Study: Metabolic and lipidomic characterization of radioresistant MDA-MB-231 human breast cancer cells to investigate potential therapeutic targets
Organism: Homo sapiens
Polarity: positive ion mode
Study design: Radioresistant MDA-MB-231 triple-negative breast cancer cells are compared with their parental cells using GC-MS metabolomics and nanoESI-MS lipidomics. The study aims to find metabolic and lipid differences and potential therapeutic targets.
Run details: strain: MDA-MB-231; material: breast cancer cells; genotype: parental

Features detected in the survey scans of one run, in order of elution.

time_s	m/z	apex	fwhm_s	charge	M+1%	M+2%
87	1042.3	2.0e4	4	1	75	-
87	618.3	2.0e4	3	-	-	-
87	523.0	1.9e4	3	-	-	-
87	796.7	1.9e4	5	-	-	-
87	718.7	1.8e4	2	-	-	-
87	522.3	1.8e4	3	-	-	-
87	831.9	1.8e4	2	-	-	-
87	606.3	1.7e4	2	-	-	-
87	778.2	1.7e4	2	1	60	-
87	1008.2	1.7e4	2	-	-	-
87	749.4	1.6e4	1	-	-	-
87	1037.6	1.6e4	1	-	-	-
87	577.5	1.6e4	2	-	-	-
87	1033.6	1.6e4	3	-	-	-
87	508.8	1.6e4	1	-	-	-
87	630.7	1.6e4	2	-	-	-
87	792.9	1.6e4	1	-	-	-
87	840.6	1.6e4	5	-	-	-
87	1055.2	1.6e4	4	-	-	-
87	522.6	1.5e4	3	-	-	-
87	762.6	2.3e4	8	-	-	-
87	789.8	2.1e4	1	-	-	-
87	720.7	2.1e4	2	-	-	-
87	985.6	2.0e4	4	-	-	-
87	816.3	1.9e4	1	-	-	-
87	680.3	1.8e4	4	-	-	-
87	624.3	1.8e4	2	-	-	-
87	783.7	1.8e4	5	-	-	-
87	896.4	1.7e4	5	-	-	-
87	1071.6	1.4e4	4	1	97	-
88	596.1	2.9e4	2	-	-	-
88	614.2	2.8e4	2	-	-	-
88	632.0	2.8e4	2	-	-	-
88	825.8	2.8e4	4	1	71	-
88	594.0	2.8e4	2	-	-	-
88	613.8	2.7e4	2	-	-	-
88	617.9	2.6e4	2	-	-	-
88	821.1	2.5e4	5	-	-	-
88	627.8	2.4e4	2	-	-	-
88	580.0	2.1e4	8	-	-	-
88	834.4	2.1e4	5	-	-	-
88	833.3	2.0e4	5	-	-	-
88	647.9	2.0e4	2	-	-	-
88	625.0	2.0e4	2	-	-	-
88	599.8	1.9e4	2	-	-	-
88	600.1	1.9e4	2	-	-	-
88	628.9	1.8e4	3	-	-	-
88	601.8	1.8e4	3	-	-	-
88	580.2	1.8e4	2	-	-	-
88	1014.7	1.7e4	2	-	-	-
88	678.1	1.7e4	3	1	67	-
88	640.9	1.7e4	3	-	-	-
88	811.3	1.7e4	7	-	-	-
88	833.4	1.6e4	2	-	-	-
88	797.6	1.6e4	3	-	-	-
88	841.3	1.5e4	6	-	-	-
88	719.4	1.4e4	2	-	-	-
88	842.0	1.4e4	3	-	-	-
88	599.1	2.7e4	4	-	-	-
88	617.4	2.4e4	4	-	-	-
88	641.8	1.8e4	2	-	-	-
88	640.0	1.8e4	2	-	-	-
88	634.3	1.8e4	2	-	-	-
88	832.0	1.6e4	2	-	-	-
88	1032.1	1.5e4	4	-	-	-
88	565.2	1.5e4	2	-	-	-
88	1086.8	1.4e4	2	-	-	-
89	790.9	2.5e4	2	-	-	-
89	1044.6	1.5e4	1	1	76	-
89	1016.6	1.5e4	1	-	-	-
89	1038.7	1.4e4	5	-	-	-
89	790.1	2.9e4	1	-	-	-
89	821.9	2.3e4	2	-	-	-
89	610.4	1.9e4	1	-	-	-
89	622.8	1.7e4	2	-	-	-
89	826.8	1.6e4	1	-	-	-
89	810.8	1.6e4	1	-	-	-
89	1035.4	1.6e4	1	-	-	-
89	1043.2	1.6e4	1	-	-	-
89	608.7	1.6e4	2	-	-	-
89	810.2	1.5e4	1	-	-	-
89	504.7	1.5e4	4	-	-	-
90	790.6	3.0e4	1	-	-	-
90	1014.7	2.9e4	1	1	54	-
90	762.8	2.8e4	1	-	-	-
90	763.7	2.5e4	1	-	-	-
90	764.1	2.5e4	1	-	-	-
90	822.3	2.2e4	4	1	77	-
90	824.0	1.5e4	1	-	-	-
90	507.8	3.0e4	2	-	-	-
90	611.1	2.8e4	2	-	-	-
90	746.7	2.2e4	2	-	-	-
90	609.5	2.0e4	2	-	-	-
90	585.5	1.8e4	2	-	-	-
90	532.4	1.8e4	2	-	-	-
90	579.1	1.7e4	1	-	-	-
90	735.9	1.5e4	2	-	-	-
90	613.6	1.5e4	2	-	-	-
90	718.8	1.5e4	2	1	62	-
90	563.5	1.4e4	1	-	-	-
90	735.3	2.0e4	1	1	63	-
90	1013.8	2.7e4	2	1	55	-
90	759.3	2.3e4	2	-	-	-
90	1009.9	1.7e4	2	-	-	-
90	595.2	1.7e4	1	-	-	-
90	580.1	1.6e4	2	1	51	-
90	586.2	1.6e4	2	-	-	-
90	610.5	1.6e4	5	-	-	-
91	1009.9	2.5e4	1	-	-	-
91	816.9	2.3e4	2	-	-	-
91	782.7	2.2e4	3	-	-	-
91	1010.4	2.1e4	1	-	-	-
91	1009.6	1.9e4	1	-	-	-
91	608.4	1.8e4	1	-	-	-
91	680.2	1.7e4	4	-	-	-
91	782.4	1.7e4	1	-	-	-
91	1035.4	1.6e4	5	-	-	-
91	820.9	2.8e4	2	1	75	-
91	821.4	2.5e4	5	1	80	-
91	736.7	1.5e4	2	-	-	-
91	1038.3	1.5e4	5	-	-	-
91	825.0	1.4e4	1	-	-	-
92	735.6	1.7e4	9	-	-	-
92	792.8	1.5e4	3	-	-	-
92	1015.0	2.3e4	1	1	56	-
92	791.4	2.3e4	3	-	-	-
92	734.0	2.0e4	3	-	-	-
92	806.8	3.0e4	4	-	-	-
92	763.1	2.6e4	1	-	-	-
92	790.3	2.5e4	5	-	-	-
93	758.5	2.6e4	2	-	-	-
93	1038.0	1.9e4	4	1	87	-
93	612.9	1.8e4	3	-	-	-
93	832.8	1.8e4	2	-	-	-
93	748.5	1.7e4	4	-	-	-
93	815.0	1.6e4	2	-	-	-
93	813.7	1.5e4	3	-	-	-
93	825.4	1.5e4	3	-	-	-
93	764.1	2.4e4	3	1	67	-
93	764.4	2.1e4	2	-	-	-
93	792.2	1.8e4	4	-	-	-
93	793.1	1.7e4	6	1	78	-
93	610.8	3.1e4	1	1	41	-
93	800.2	2.8e4	1	-	-	-
93	734.6	2.7e4	3	-	-	-
93	594.9	2.7e4	2	1	52	-
93	761.2	2.5e4	2	-	-	-
93	823.2	2.5e4	4	1	62	-
93	609.1	2.4e4	1	-	-	-
93	768.4	2.4e4	1	-	-	-
93	815.1	2.2e4	2	-	-	-
93	814.6	2.2e4	1	-	-	-
93	592.9	2.2e4	2	1	49	-
93	798.7	2.2e4	3	-	-	-
93	595.5	2.1e4	2	-	-	-
93	754.7	2.1e4	1	-	-	-
93	1043.0	2.0e4	2	-	-	-
93	585.2	2.0e4	1	1	50	-
93	799.0	2.0e4	2	-	-	-
93	816.1	1.9e4	2	-	-	-
93	774.8	1.9e4	1	1	62	-
93	706.4	1.9e4	1	-	-	-
93	843.0	1.9e4	4	1	59	-
93	796.5	1.9e4	10	-	-	-
93	720.7	1.9e4	1	-	-	-
93	617.0	1.9e4	3	1	51	-
93	1042.1	1.9e4	1	-	-	-
93	624.5	1.8e4	1	-	-	-
93	1042.4	1.8e4	2	-	-	-
93	1036.5	1.8e4	2	1	70	-
93	632.5	1.8e4	4	-	-	-
93	626.0	1.7e4	2	-	-	-
93	823.6	1.7e4	3	-	-	-
93	838.4	1.7e4	5	1	78	-
93	685.1	1.7e4	2	-	-	-
93	833.7	1.7e4	2	-	-	-
93	840.9	1.7e4	2	1	65	-
93	1076.4	1.7e4	2	-	-	-
93	896.6	1.7e4	2	-	-	-
93	1055.9	1.6e4	2	1	70	-
93	796.8	1.6e4	2	-	-	-
93	835.2	1.6e4	5	-	-	-
93	608.1	1.6e4	2	-	-	-
93	843.3	1.6e4	3	1	72	-
93	1034.8	1.6e4	4	1	75	-
93	608.6	1.5e4	2	-	-	-
93	706.6	1.5e4	2	-	-	-
93	719.6	1.5e4	2	-	-	-
93	607.8	1.5e4	2	-	-	-
93	827.4	1.4e4	10	-	-	-
93	782.6	2.8e4	1	-	-	-
93	1009.3	2.8e4	2	-	-	-
93	508.9	1.8e4	5	-	-	-
93	794.5	1.5e4	3	-	-	-
93	792.5	1.7e4	6	-	-	-
94	807.1	2.6e4	5	-	-	-
94	807.6	2.3e4	5	-	-	-
94	1015.9	1.7e4	3	-	-	-
95	820.6	2.9e4	5	-	-	-
95	615.4	2.4e4	2	-	-	-
95	579.3	2.4e4	3	-	-	-
95	617.3	2.4e4	2	-	-	-
95	627.4	2.2e4	2	-	-	-
95	633.1	2.2e4	2	-	-	-
95	599.1	2.1e4	2	1	47	-
95	631.2	2.1e4	2	-	-	-
95	608.4	2.0e4	2	-	-	-
95	630.9	1.9e4	2	-	-	-
95	721.1	1.6e4	7	-	-	-
95	626.3	1.6e4	8	-	-	-
95	641.5	1.6e4	4	-	-	-
95	629.1	1.5e4	6	-	-	-
96	762.9	3.0e4	3	-	-	-
96	821.0	2.1e4	6	-	-	-
97	782.6	2.4e4	2	1	67	-
97	608.7	2.2e4	2	-	-	-
97	758.2	1.8e4	2	-	-	-
97	504.7	1.5e4	3	-	-	-
97	785.9	2.5e4	5	-	-	-
97	532.0	2.0e4	5	-	-	-
98	763.6	2.9e4	3	-	-	-
98	763.9	2.8e4	2	1	63	-
98	790.5	2.6e4	2	1	79	-
98	735.8	1.5e4	2	-	-	-
98	736.3	1.5e4	3	-	-	-
98	508.2	1.4e4	1	-	-	-
98	509.1	1.4e4	1	-	-	-
98	820.6	2.9e4	4	-	-	-
98	782.8	2.2e4	1	-	-	-
98	792.7	1.9e4	3	-	-	-
98	719.5	1.5e4	1	-	-	-
98	1016.0	2.2e4	2	-	-	-
98	822.1	2.1e4	5	-	-	-
98	807.7	2.0e4	1	-	-	-
98	792.4	1.9e4	2	-	-	-
98	799.3	1.6e4	7	-	-	-
98	823.1	2.8e4	3	1	73	-
98	609.9	2.7e4	1	-	-	-
98	608.6	2.6e4	1	-	-	-
98	810.5	2.4e4	3	1	73	-
98	768.4	1.8e4	2	1	57	-
98	591.1	1.8e4	4	-	-	-
98	826.0	1.7e4	2	-	-	-
98	895.5	1.6e4	4	-	-	-
98	616.2	1.5e4	2	-	-	-
98	533.2	1.4e4	3	-	-	-
98	832.7	2.1e4	3	-	-	-
98	627.5	1.6e4	6	-	-	-
99	790.8	2.5e4	3	-	-	-
99	791.2	2.4e4	3	-	-	-
99	763.1	2.4e4	1	-	-	-
99	809.4	1.8e4	6	-	-	-
99	810.2	1.5e4	10	-	-	-
99	822.4	2.9e4	2	-	-	-
99	816.4	2.3e4	2	-	-	-
99	832.9	2.2e4	4	-	-	-
99	836.5	1.9e4	3	-	-	-
99	1037.9	1.6e4	3	-	-	-
99	648.5	1.6e4	2	-	-	-
99	623.9	1.6e4	3	-	-	-
99	596.5	1.6e4	8	-	-	-
99	897.6	1.6e4	2	-	-	-
99	826.9	1.6e4	3	-	-	-
99	607.0	1.5e4	3	-	-	-
99	798.4	1.5e4	5	-	-	-
99	1044.2	1.5e4	3	1	81	-
99	829.3	1.5e4	7	-	-	-
99	812.4	1.5e4	2	-	-	-
99	798.0	1.5e4	5	-	-	-
99	707.9	1.5e4	5	-	-	-
99	822.8	2.8e4	3	-	-	-
99	747.6	2.5e4	1	1	67	-
99	1010.0	2.5e4	2	-	-	-
99	592.8	2.2e4	2	-	-	-
99	824.4	1.9e4	3	-	-	-
99	775.5	1.9e4	3	-	-	-
99	799.9	1.9e4	4	-	-	-
99	748.7	1.9e4	2	1	62	-
99	1037.5	1.9e4	3	-	-	-
99	835.7	1.7e4	4	-	-	-
99	1045.1	1.7e4	1	1	56	-
99	1040.3	1.6e4	3	1	91	-
99	719.6	1.6e4	2	-	-	-
99	841.5	1.5e4	3	-	-	-
99	843.4	1.5e4	2	-	-	-
99	746.5	2.8e4	5	1	57	-
99	817.2	2.7e4	2	-	-	-
99	775.2	2.6e4	2	-	-	-
99	817.0	2.6e4	1	-	-	-
99	808.7	2.5e4	3	-	-	-
99	595.1	2.5e4	4	1	62	-
99	532.2	2.4e4	2	-	-	-
99	817.8	2.3e4	3	-	-	-
99	833.2	2.3e4	3	1	80	-
99	825.7	2.3e4	3	-	-	-
99	508.5	2.2e4	5	-	-	-
99	610.1	2.2e4	3	-	-	-
99	799.4	2.2e4	3	-	-	-
99	768.7	2.2e4	2	1	70	-
99	578.3	2.2e4	4	-	-	-
99	783.7	2.1e4	7	-	-	-
99	608.6	2.1e4	2	-	-	-
99	594.8	2.1e4	2	-	-	-
99	1034.9	2.1e4	2	1	90	-
99	608.4	2.1e4	4	-	-	-
99	625.0	2.1e4	3	-	-	-
99	730.6	2.0e4	2	-	-	-
99	796.0	2.0e4	2	-	-	-
99	1033.8	1.9e4	2	-	-	-
99	718.4	1.9e4	2	1	67	-
99	985.8	1.9e4	2	-	-	-
99	578.9	1.8e4	1	-	-	-
99	624.3	1.8e4	2	-	-	-
99	677.1	1.8e4	3	-	-	-
99	592.3	1.7e4	2	-	-	-
99	1070.6	1.7e4	1	1	66	-
99	592.5	1.7e4	2	-	-	-
99	834.1	1.6e4	2	-	-	-
99	1019.3	1.6e4	1	-	-	-
99	794.7	1.6e4	3	-	-	-
99	798.6	1.6e4	5	-	-	-
99	796.1	1.6e4	4	-	-	-
99	626.0	1.6e4	2	-	-	-
99	641.1	1.6e4	4	-	-	-
99	607.8	1.6e4	3	-	-	-
99	522.5	1.6e4	5	-	-	-
99	895.9	1.6e4	2	-	-	-
99	896.5	1.6e4	3	-	-	-
99	895.0	1.5e4	2	-	-	-
99	576.6	1.5e4	2	-	-	-
99	838.9	1.5e4	4	-	-	-
99	664.6	1.5e4	2	-	-	-
99	1008.5	1.5e4	3	-	-	-
99	780.5	1.5e4	3	1	71	-
99	1034.1	1.5e4	2	-	-	-
99	756.7	1.5e4	1	-	-	-
99	840.5	1.5e4	2	-	-	-
99	808.4	2.9e4	4	-	-	-
99	818.3	2.7e4	3	-	-	-
99	785.0	2.5e4	2	-	-	-
99	985.1	2.4e4	3	1	71	-
99	815.0	2.2e4	2	1	77	-
99	814.6	1.8e4	3	-	-	-
99	1043.3	1.8e4	8	-	-	-
99	704.4	1.7e4	5	-	-	-
99	1038.2	1.5e4	3	1	90	-
99	773.9	1.5e4	2	-	-	-
100	1044.6	1.6e4	3	-	-	-
100	733.8	3.0e4	2	-	-	-
100	825.2	2.8e4	2	-	-	-
100	609.6	2.7e4	3	-	-	-
100	611.8	2.7e4	3	-	-	-
100	789.6	2.7e4	2	-	-	-
100	615.5	2.7e4	2	-	-	-
100	609.2	2.6e4	2	-	-	-
100	595.5	2.6e4	2	-	-	-
100	720.7	2.5e4	3	-	-	-
100	579.4	2.2e4	1	-	-	-
100	834.8	2.0e4	3	-	-	-
100	706.8	1.9e4	4	-	-	-
100	626.5	1.7e4	3	-	-	-
100	1041.8	1.6e4	6	-	-	-
100	632.4	1.5e4	4	-	-	-
100	680.5	1.5e4	2	-	-	-
100	579.6	1.5e4	2	-	-	-
100	632.0	1.5e4	2	-	-	-
100	599.5	1.5e4	2	-	-	-
100	601.3	1.5e4	2	-	-	-
100	576.9	2.2e4	1	-	-	-
100	630.4	2.2e4	3	-	-	-
100	615.3	2.1e4	3	-	-	-
100	600.8	2.0e4	5	-	-	-
100	563.1	1.9e4	4	-	-	-
100	617.3	1.8e4	2	-	-	-
100	630.4	1.7e4	10	-	-	-
100	600.5	1.7e4	3	-	-	-
100	532.6	1.7e4	2	-	-	-
100	575.8	1.5e4	2	-	-	-
100	776.9	1.5e4	9	-	-	-
100	795.7	1.4e4	10	-	-	-
101	1008.9	2.6e4	2	-	-	-
101	774.9	2.3e4	5	-	-	-
101	663.1	2.1e4	2	-	-	-
101	836.7	2.1e4	1	-	-	-
101	594.0	2.0e4	2	-	-	-
101	774.2	1.9e4	3	-	-	-
101	792.2	1.9e4	1	-	-	-
101	831.8	1.7e4	3	-	-	-
101	797.6	1.7e4	1	-	-	-
101	829.1	1.6e4	1	-	-	-
101	840.3	1.6e4	7	-	-	-
101	768.2	1.5e4	3	-	-	-
101	986.7	1.5e4	5	-	-	-
101	762.5	2.9e4	2	-	-	-
101	834.4	1.8e4	2	-	-	-
101	565.2	1.6e4	1	-	-	-
101	794.5	1.7e4	11	-	-	-
101	504.7	1.5e4	1	-	-	-
101	747.6	1.5e4	5	-	-	-
101	705.3	1.5e4	1	-	-	-
